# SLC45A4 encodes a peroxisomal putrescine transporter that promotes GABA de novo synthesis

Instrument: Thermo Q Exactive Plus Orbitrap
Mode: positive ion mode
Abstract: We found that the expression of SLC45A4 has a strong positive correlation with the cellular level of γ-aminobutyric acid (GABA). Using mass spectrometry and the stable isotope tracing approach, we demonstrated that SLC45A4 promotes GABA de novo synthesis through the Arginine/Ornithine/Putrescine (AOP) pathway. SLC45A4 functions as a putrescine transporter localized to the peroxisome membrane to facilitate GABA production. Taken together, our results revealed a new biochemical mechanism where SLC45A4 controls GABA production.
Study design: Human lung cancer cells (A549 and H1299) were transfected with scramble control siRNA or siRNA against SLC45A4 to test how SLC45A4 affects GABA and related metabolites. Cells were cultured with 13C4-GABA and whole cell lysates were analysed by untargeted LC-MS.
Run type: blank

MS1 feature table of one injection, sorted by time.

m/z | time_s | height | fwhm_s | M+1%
213.970 | 288 | 3.1e4 | 2 | -
90.055 | 288 | 4.2e4 | 18 | -
130.123 | 288 | 3.6e4 | 5 | -
240.065 | 288 | 3.4e4 | 3 | -
184.133 | 289 | 4.4e4 | 9 | -
144.102 | 289 | 4.3e4 | 10 | -
224.051 | 289 | 3.7e4 | 8 | -
144.032 | 289 | 4.2e4 | 36 | -
145.097 | 289 | 3.8e4 | 11 | -
166.122 | 289 | 3.0e4 | 3 | -
228.159 | 289 | 5.2e4 | 94 | -
280.175 | 289 | 5.1e4 | 47 | -
107.071 | 289 | 4.2e4 | 15 | -
210.196 | 289 | 3.9e4 | 8 | -
340.004 | 289 | 3.9e4 | 6 | -
238.180 | 289 | 3.6e4 | 4 | -
143.036 | 289 | 3.3e4 | 2 | -
457.959 | 289 | 3.3e4 | 4 | -
213.123 | 290 | 4.7e4 | 33 | -
158.165 | 290 | 3.5e4 | 3 | -
103.131 | 290 | 6.8e4 | 25 | -
185.164 | 290 | 3.9e4 | 6 | -
341.991 | 290 | 3.9e4 | 5 | -
431.384 | 290 | 3.4e4 | 2 | -
179.054 | 290 | 3.0e4 | 3 | -
184.056 | 291 | 6.1e4 | 121 | -
202.027 | 291 | 4.1e4 | 2 | -
313.018 | 291 | 3.6e4 | 3 | -
184.181 | 291 | 1.2e5 | 320 | -
183.149 | 291 | 9.0e4 | 160 | -
218.154 | 291 | 4.4e4 | 36 | -
207.992 | 291 | 5.2e4 | 15 | -
426.004 | 291 | 4.3e4 | 5 | -
148.097 | 291 | 3.8e4 | 6 | -
177.007 | 291 | 3.8e4 | 2 | -
167.107 | 292 | 5.2e4 | 60 | -
338.341 | 292 | 4.5e4 | 2 | -
266.955 | 292 | 4.3e4 | 13 | -
160.133 | 292 | 4.1e4 | 20 | -
284.046 | 292 | 4.0e4 | 10 | -
126.103 | 292 | 3.2e4 | 4 | -
141.998 | 292 | 3.2e4 | 5 | -
223.041 | 292 | 1.1e5 | 87 | -
311.021 | 292 | 1.0e5 | 103 | -
170.129 | 292 | 3.9e4 | 4 | -
143.018 | 292 | 3.5e4 | 4 | -
267.031 | 292 | 3.0e4 | 2 | -
130.123 | 292 | 3.4e4 | 3 | -
273.189 | 292 | 3.4e4 | 4 | -
140.986 | 292 | 3.2e4 | 3 | -
111.056 | 293 | 4.3e4 | 5 | -
242.046 | 293 | 4.3e4 | 11 | -
202.019 | 293 | 3.8e4 | 7 | -
213.970 | 293 | 3.6e4 | 4 | -
384.010 | 293 | 3.7e4 | 12 | -
436.341 | 293 | 4.1e4 | 3 | -
98.097 | 294 | 6.4e4 | 116 | -
327.016 | 294 | 4.7e4 | 13 | -
109.076 | 294 | 3.9e4 | 8 | -
261.076 | 294 | 3.7e4 | 7 | -
365.018 | 294 | 3.5e4 | 3 | -
98.072 | 294 | 4.1e4 | 54 | -
266.052 | 294 | 4.1e4 | 12 | -
265.177 | 294 | 3.9e4 | 8 | -
306.028 | 294 | 3.2e4 | 3 | -
181.105 | 294 | 3.2e4 | 6 | -
197.128 | 295 | 4.5e4 | 13 | -
98.060 | 295 | 3.6e4 | 3 | -
73.077 | 295 | 3.4e4 | 8 | -
301.983 | 295 | 3.9e4 | 4 | -
310.061 | 295 | 3.7e4 | 8 | -
149.117 | 295 | 3.0e4 | 3 | -
284.987 | 295 | 4.0e4 | 7 | -
202.027 | 295 | 3.8e4 | 9 | -
210.196 | 295 | 3.3e4 | 3 | -
103.087 | 295 | 3.2e4 | 4 | -
224.051 | 296 | 4.0e4 | 4 | -
153.091 | 296 | 3.5e4 | 7 | -
127.123 | 296 | 3.1e4 | 2 | -
169.126 | 296 | 4.0e4 | 11 | -
95.086 | 296 | 3.9e4 | 12 | -
187.029 | 297 | 6.1e4 | 67 | -
209.052 | 297 | 1.3e5 | 116 | -
211.173 | 297 | 4.1e4 | 3 | -
168.025 | 297 | 9.2e4 | 87 | -
266.159 | 297 | 3.8e4 | 32 | -
426.004 | 297 | 3.8e4 | 5 | -
165.965 | 297 | 3.4e4 | 3 | -
143.018 | 297 | 3.4e4 | 4 | -
267.031 | 297 | 3.0e4 | 3 | -
213.970 | 298 | 3.9e4 | 4 | -
139.050 | 298 | 7.3e4 | 19 | -
148.097 | 298 | 4.0e4 | 5 | -
350.326 | 298 | 2.9e4 | 5 | -
141.998 | 298 | 3.5e4 | 4 | -
211.169 | 298 | 3.2e4 | 4 | -
436.341 | 299 | 3.4e4 | 2 | -
243.083 | 299 | 4.6e4 | 10 | -
350.018 | 299 | 3.4e4 | 3 | -
313.018 | 299 | 3.2e4 | 4 | -
240.976 | 299 | 2.9e4 | 2 | -
175.090 | 299 | 5.2e4 | 70 | -
298.986 | 299 | 4.3e4 | 17 | -
143.036 | 299 | 3.6e4 | 6 | -
116.144 | 299 | 3.2e4 | 7 | -
225.997 | 300 | 3.4e4 | 3 | -
267.030 | 300 | 3.2e4 | 4 | -
219.017 | 300 | 4.1e4 | 10 | -
98.060 | 300 | 4.5e4 | 31 | -
211.012 | 300 | 4.0e4 | 23 | -
103.131 | 300 | 3.5e4 | 4 | -
198.148 | 300 | 3.4e4 | 4 | -
166.048 | 301 | 9.1e4 | 8 | -
99.056 | 301 | 5.4e4 | 64 | -
159.149 | 301 | 4.9e4 | 46 | -
287.220 | 301 | 4.7e4 | 50 | -
80.050 | 301 | 4.0e4 | 31 | -
344.033 | 301 | 3.3e4 | 1 | -
156.150 | 301 | 3.8e4 | 30 | -
148.097 | 301 | 3.6e4 | 1 | -
273.189 | 301 | 3.4e4 | 2 | -
109.101 | 302 | 3.8e4 | 9 | -
158.165 | 302 | 3.6e4 | 13 | -
419.364 | 302 | 3.2e4 | 7 | -
301.949 | 302 | 2.9e4 | 2 | -
219.035 | 302 | 6.6e4 | 68 | -
83.050 | 302 | 4.2e4 | 50 | -
166.107 | 302 | 3.8e4 | 24 | -
401.206 | 302 | 4.5e4 | 11 | -
213.970 | 303 | 3.4e4 | 3 | -
153.091 | 303 | 3.5e4 | 3 | -
142.086 | 304 | 4.5e4 | 13 | -
201.002 | 304 | 3.5e4 | 2 | -
444.379 | 304 | 3.5e4 | 4 | -
224.128 | 304 | 2.9e4 | 3 | -
182.102 | 305 | 3.6e4 | 5 | -
111.117 | 305 | 3.3e4 | 5 | -
532.160 | 305 | 3.7e4 | 8 | -
180.102 | 305 | 3.3e4 | 4 | -
140.986 | 305 | 4.2e4 | 25 | -
284.987 | 306 | 4.5e4 | 35 | -
170.129 | 306 | 3.5e4 | 11 | -
129.052 | 306 | 3.3e4 | 7 | -
123.080 | 306 | 4.0e4 | 3 | -
308.206 | 306 | 4.0e4 | 9 | -
251.046 | 306 | 3.7e4 | 9 | -
149.117 | 306 | 3.6e4 | 28 | -
223.097 | 306 | 3.0e4 | 2 | -
230.056 | 307 | 6.0e4 | 14 | -
141.066 | 307 | 5.0e4 | 40 | -
196.154 | 307 | 1.8e5 | 48 | -
338.217 | 307 | 3.4e4 | 3 | -
103.087 | 307 | 3.3e4 | 8 | -
197.008 | 308 | 9.6e4 | 120 | -
210.196 | 308 | 3.3e4 | 24 | -
306.263 | 309 | 5.9e4 | 104 | -
246.170 | 309 | 4.9e4 | 62 | -
128.071 | 309 | 4.6e4 | 15 | -
141.091 | 309 | 3.6e4 | 25 | -
332.279 | 309 | 3.1e4 | 8 | -
259.154 | 309 | 6.1e4 | 118 | -
228.123 | 309 | 4.6e4 | 58 | -
95.086 | 309 | 4.1e4 | 21 | -
185.164 | 309 | 3.2e4 | 12 | -
200.128 | 309 | 8.3e4 | 29 | -
278.269 | 309 | 3.0e4 | 2 | -
123.079 | 310 | 4.7e4 | 15 | -
150.112 | 310 | 8.0e4 | 28 | -
213.123 | 310 | 4.7e4 | 16 | -
144.077 | 310 | 4.4e4 | 16 | -
182.081 | 310 | 3.5e4 | 6 | -
204.123 | 310 | 3.1e4 | 5 | -
152.100 | 310 | 6.7e4 | 60 | -
165.102 | 310 | 3.2e4 | 3 | -
171.101 | 310 | 3.1e4 | 5 | -
144.175 | 310 | 3.1e4 | 3 | -
229.199 | 311 | 1.6e5 | 70 | -
262.165 | 311 | 6.3e4 | 59 | -
186.148 | 311 | 5.8e4 | 72 | -
208.169 | 311 | 5.8e4 | 126 | -
416.373 | 311 | 5.1e4 | 20 | -
230.175 | 311 | 4.6e4 | 49 | -
240.131 | 311 | 1.7e5 | 105 | -
124.087 | 311 | 1.4e5 | 2 | -
431.384 | 311 | 8.1e4 | 14 | -
436.342 | 311 | 7.2e4 | 15 | -
144.102 | 311 | 5.4e4 | 27 | -
322.258 | 311 | 4.8e4 | 31 | -
256.227 | 311 | 4.2e4 | 20 | -
306.300 | 311 | 3.8e4 | 30 | -
244.154 | 311 | 3.8e4 | 11 | -
216.159 | 311 | 3.6e4 | 23 | -
322.295 | 311 | 2.9e4 | 2 | -
448.290 | 312 | 9.6e4 | 14 | -
209.153 | 312 | 6.1e4 | 85 | -
84.056 | 312 | 5.9e4 | 27 | -
158.117 | 312 | 5.8e4 | 140 | -
118.065 | 312 | 5.8e4 | 134 | -
206.139 | 312 | 5.7e4 | 62 | -
195.028 | 312 | 7.6e4 | 17 | -
210.133 | 312 | 4.9e4 | 74 | -
266.955 | 312 | 4.8e4 | 24 | -
332.279 | 312 | 4.0e4 | 10 | -
75.056 | 312 | 4.0e4 | 15 | -
222.112 | 312 | 4.0e4 | 13 | -
211.169 | 312 | 3.7e4 | 15 | -
166.122 | 312 | 3.5e4 | 24 | -
247.154 | 312 | 4.5e4 | 50 | -
315.264 | 312 | 3.3e4 | 7 | -
152.071 | 312 | 3.2e4 | 4 | -
327.008 | 313 | 1.2e5 | 24 | -
218.139 | 313 | 5.1e4 | 47 | -
180.138 | 313 | 4.0e4 | 50 | -
73.077 | 313 | 3.7e4 | 9 | -
316.126 | 313 | 3.2e4 | 11 | -
184.097 | 313 | 3.2e4 | 6 | -
282.932 | 313 | 3.1e4 | 4 | -
127.143 | 313 | 3.0e4 | 4 | -
326.196 | 313 | 2.9e4 | 2 | -
362.225 | 313 | 1.6e5 | 150 | -
204.071 | 313 | 1.2e5 | 31 | -
338.341 | 313 | 7.3e4 | 17 | -
157.050 | 313 | 6.1e4 | 142 | -
90.055 | 313 | 5.2e4 | 26 | -
185.117 | 313 | 4.6e4 | 48 | -
532.160 | 313 | 4.4e4 | 16 | -
302.052 | 313 | 3.9e4 | 6 | -
419.364 | 313 | 3.5e4 | 10 | -
286.201 | 313 | 3.0e4 | 1 | -
273.253 | 313 | 1.4e5 | 15 | -
138.091 | 313 | 8.4e4 | 67 | -
261.076 | 313 | 5.3e4 | 28 | -
169.126 | 313 | 5.0e4 | 24 | -
197.128 | 313 | 4.3e4 | 32 | -
133.076 | 313 | 4.1e4 | 17 | -
198.149 | 313 | 4.0e4 | 29 | -
265.956 | 313 | 3.9e4 | 14 | -
266.175 | 313 | 3.7e4 | 6 | -
181.169 | 313 | 3.7e4 | 31 | -
265.256 | 313 | 3.7e4 | 10 | -
227.164 | 313 | 3.7e4 | 21 | -
233.914 | 313 | 3.5e4 | 7 | -
251.046 | 313 | 3.5e4 | 12 | -
320.316 | 313 | 3.4e4 | 14 | -
123.081 | 313 | 3.2e4 | 14 | -
208.190 | 313 | 3.1e4 | 3 | -
278.268 | 313 | 3.1e4 | 2 | -
247.226 | 314 | 1.2e5 | 75 | -
130.098 | 314 | 8.0e4 | 6 | -
170.117 | 314 | 7.5e4 | 67 | -
188.128 | 314 | 6.8e4 | 50 | -
133.086 | 314 | 5.1e4 | 85 | -
120.056 | 314 | 5.1e4 | 51 | -
87.056 | 314 | 4.2e4 | 19 | -
302.196 | 314 | 4.2e4 | 38 | -
126.066 | 314 | 4.1e4 | 18 | -
408.308 | 314 | 3.8e4 | 9 | -
142.086 | 314 | 3.8e4 | 15 | -
224.128 | 314 | 3.6e4 | 10 | -
113.046 | 314 | 3.1e4 | 5 | -
105.034 | 314 | 9.5e4 | 111 | -
278.131 | 314 | 5.7e4 | 152 | -
171.112 | 314 | 3.2e4 | 5 | -
101.079 | 314 | 6.1e4 | 114 | -
169.122 | 314 | 3.9e4 | 15 | -
120.066 | 314 | 3.2e4 | 3 | -
204.102 | 314 | 3.2e4 | 8 | -
89.080 | 315 | 1.5e5 | 26 | -
224.979 | 315 | 8.0e4 | 34 | -
200.164 | 315 | 6.3e4 | 70 | -
384.207 | 315 | 5.4e4 | 21 | -
180.102 | 315 | 3.3e4 | 12 | -
145.985 | 315 | 3.2e4 | 7 | -
107.967 | 315 | 7.1e4 | 14 | -
164.079 | 315 | 6.7e4 | 84 | -
267.171 | 315 | 5.6e4 | 113 | -
125.071 | 315 | 1.4e5 | 21 | -
310.201 | 315 | 4.7e4 | 23 | -
120.102 | 315 | 4.3e4 | 11 | -
358.200 | 315 | 4.2e4 | 23 | -
243.083 | 315 | 3.9e4 | 21 | -
274.273 | 315 | 3.1e4 | 13 | -
119.126 | 316 | 8.9e4 | 13 | -
183.102 | 316 | 5.3e4 | 69 | -
155.106 | 316 | 4.7e4 | 87 | -
107.071 | 316 | 4.5e4 | 70 | -
185.165 | 316 | 3.5e4 | 3 | -
173.128 | 316 | 3.2e4 | 16 | -
291.252 | 316 | 5.7e4 | 94 | -
157.083 | 316 | 4.7e4 | 46 | -
143.081 | 316 | 4.4e4 | 23 | -
230.139 | 316 | 3.8e4 | 25 | -
167.118 | 316 | 3.6e4 | 16 | -
170.129 | 316 | 3.4e4 | 19 | -
194.154 | 316 | 3.3e4 | 14 | -
198.112 | 316 | 3.1e4 | 10 | -
202.144 | 317 | 5.9e4 | 100 | -
232.169 | 317 | 5.1e4 | 158 | -
226.053 | 317 | 4.4e4 | 16 | -
149.013 | 317 | 3.8e4 | 12 | -
388.211 | 317 | 1.5e5 | 26 | 28
322.186 | 317 | 1.4e5 | 24 | -
331.002 | 317 | 4.1e4 | 16 | -
144.138 | 317 | 4.0e4 | 3 | -
183.078 | 317 | 3.8e4 | 21 | -
296.170 | 317 | 3.6e4 | 23 | -
288.180 | 317 | 3.0e4 | 5 | -
361.183 | 317 | 1.7e5 | 149 | -
292.284 | 317 | 6.8e4 | 77 | -
218.154 | 317 | 4.6e4 | 20 | -
257.157 | 317 | 3.6e4 | 13 | -
285.189 | 317 | 3.5e4 | 11 | -
229.068 | 317 | 3.4e4 | 21 | -
179.118 | 317 | 3.1e4 | 6 | -
223.096 | 317 | 2.9e4 | 7 | -
250.177 | 318 | 7.0e4 | 18 | -
89.060 | 318 | 5.8e4 | 125 | -
115.076 | 318 | 5.5e4 | 77 | -
266.196 | 318 | 5.1e4 | 114 | -
172.170 | 318 | 5.0e4 | 87 | -
237.196 | 318 | 4.5e4 | 13 | -
97.065 | 318 | 4.3e4 | 23 | -
130.123 | 318 | 4.3e4 | 35 | -
188.092 | 318 | 4.2e4 | 24 | -
227.175 | 318 | 4.2e4 | 29 | -
308.206 | 318 | 4.1e4 | 10 | -
148.097 | 318 | 4.1e4 | 19 | -
109.101 | 318 | 4.1e4 | 20 | -
160.133 | 318 | 3.9e4 | 14 | -
266.232 | 318 | 3.7e4 | 14 | -
165.102 | 318 | 3.5e4 | 8 | -
257.079 | 318 | 2.9e4 | 6 | -
115.087 | 318 | 1.4e5 | 8 | -
198.185 | 318 | 9.7e4 | 71 | -
196.118 | 318 | 7.0e4 | 80 | -
141.102 | 318 | 5.1e4 | 126 | -
169.133 | 318 | 4.7e4 | 100 | -
304.284 | 318 | 4.2e4 | 13 | -
220.049 | 318 | 7.3e4 | 38 | -
238.165 | 318 | 6.7e4 | 101 | -
211.173 | 318 | 4.3e4 | 31 | -
227.211 | 318 | 4.1e4 | 19 | -
267.195 | 318 | 4.0e4 | 7 | -
249.206 | 318 | 3.8e4 | 23 | -
262.113 | 318 | 3.6e4 | 14 | -
286.201 | 318 | 3.3e4 | 10 | -
224.149 | 318 | 3.0e4 | 2 | -
184.133 | 319 | 5.4e4 | 33 | -
101.116 | 319 | 5.0e4 | 114 | -
252.144 | 319 | 4.6e4 | 56 | -
109.076 | 319 | 4.1e4 | 39 | -
238.180 | 319 | 4.1e4 | 24 | -
186.185 | 319 | 4.0e4 | 29 | -
350.326 | 319 | 3.6e4 | 18 | -
183.113 | 319 | 3.5e4 | 10 | -
266.006 | 319 | 2.9e4 | 12 | -
326.253 | 319 | 1.4e5 | 86 | -
264.050 | 319 | 3.9e4 | 13 | -
227.183 | 319 | 3.7e4 | 13 | -
338.217 | 319 | 3.0e4 | 7 | -
200.034 | 319 | 5.0e4 | 22 | -
239.089 | 319 | 3.8e4 | 9 | -
324.237 | 319 | 3.4e4 | 15 | -
419.364 | 319 | 3.3e4 | 3 | -
171.112 | 319 | 3.1e4 | 6 | -
181.122 | 320 | 2.9e4 | 3 | -
279.969 | 320 | 3.1e4 | 3 | -
153.102 | 320 | 3.0e4 | 7 | -
208.191 | 320 | 3.0e4 | 3 | -
238.201 | 320 | 1.3e5 | 38 | -
244.263 | 320 | 5.2e4 | 53 | -
103.131 | 320 | 4.9e4 | 24 | -
252.188 | 321 | 8.9e4 | 58 | -
194.146 | 321 | 7.3e4 | 80 | -
240.144 | 321 | 4.8e4 | 60 | -
230.248 | 321 | 9.5e4 | 14 | -
296.243 | 321 | 3.5e4 | 10 | -
249.169 | 322 | 3.6e4 | 17 | -
179.128 | 322 | 4.7e4 | 73 | -
449.337 | 322 | 7.6e4 | 10 | 36
162.009 | 323 | 4.3e4 | 5 | -
237.169 | 323 | 4.2e4 | 27 | -
158.190 | 323 | 3.0e4 | 6 | -
166.048 | 323 | 4.1e4 | 2 | -
206.046 | 323 | 3.1e4 | 3 | -
176.139 | 323 | 9.9e4 | 6 | -
179.035 | 323 | 6.4e4 | 4 | -
342.238 | 323 | 5.8e4 | 10 | -
86.097 | 324 | 1.7e5 | 11 | -
335.181 | 324 | 1.3e5 | 8 | -
477.417 | 324 | 5.4e4 | 6 | -
144.175 | 324 | 4.0e4 | 19 | -
117.114 | 324 | 1.3e5 | 5 | -
251.196 | 324 | 7.1e4 | 6 | -
153.090 | 324 | 6.1e4 | 5 | -
193.002 | 324 | 5.2e4 | 7 | -
198.055 | 324 | 4.8e4 | 16 | -
122.547 | 324 | 4.4e4 | 18 | -
349.305 | 324 | 4.9e4 | 9 | -
309.238 | 324 | 4.3e4 | 6 | -
